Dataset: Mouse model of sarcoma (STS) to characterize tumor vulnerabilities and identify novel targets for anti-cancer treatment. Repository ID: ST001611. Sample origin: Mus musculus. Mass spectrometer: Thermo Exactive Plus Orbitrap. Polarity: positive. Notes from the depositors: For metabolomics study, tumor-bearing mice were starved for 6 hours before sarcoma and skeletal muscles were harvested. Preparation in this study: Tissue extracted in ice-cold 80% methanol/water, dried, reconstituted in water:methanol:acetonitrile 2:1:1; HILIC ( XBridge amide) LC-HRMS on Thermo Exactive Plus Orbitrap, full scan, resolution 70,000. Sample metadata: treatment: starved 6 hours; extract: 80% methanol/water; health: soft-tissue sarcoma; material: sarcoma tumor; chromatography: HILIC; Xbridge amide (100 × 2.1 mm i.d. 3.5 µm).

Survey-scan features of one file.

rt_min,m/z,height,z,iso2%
9.16,388.720,5.2e4,-,-
9.16,378.787,5.1e4,-,-
9.16,574.741,5.0e4,-,-
9.16,374.905,4.7e4,-,-
9.16,233.987,4.4e4,-,-
9.16,404.751,4.4e4,-,-
9.16,468.731,3.9e4,-,-
9.16,672.696,3.8e4,-,-
9.16,90.055,3.8e4,-,-
9.16,568.707,3.6e4,-,-
9.16,512.722,3.1e4,-,-
9.16,178.951,3.1e4,-,-
9.16,351.996,2.8e4,-,-
9.16,128.046,2.7e4,-,-
9.18,232.842,4.1e5,-,-
9.18,252.919,1.7e5,-,-
9.18,376.789,1.4e5,-,-
9.18,236.941,1.4e5,-,-
9.18,176.886,1.3e5,-,-
9.18,306.775,1.1e5,-,-
9.18,317.042,1.0e5,-,-
9.18,232.074,9.4e4,-,-
9.18,196.953,7.5e4,-,-
9.18,336.915,6.6e4,-,-
9.18,372.752,5.8e4,-,-
9.18,512.996,4.7e4,-,-
9.18,318.784,4.5e4,-,-
9.18,338.832,4.1e4,-,-
9.18,246.005,4.1e4,-,-
9.18,308.773,3.9e4,-,-
9.18,424.966,3.7e4,-,-
9.18,111.092,3.5e4,-,-
9.18,574.721,3.5e4,-,-
9.18,427.943,3.5e4,-,-
9.18,124.087,3.1e4,-,-
9.18,140.878,2.1e4,-,-
9.20,207.989,1.7e5,-,-
9.20,370.754,1.5e5,-,-
9.20,234.840,1.1e5,-,-
9.20,414.744,8.2e4,-,-
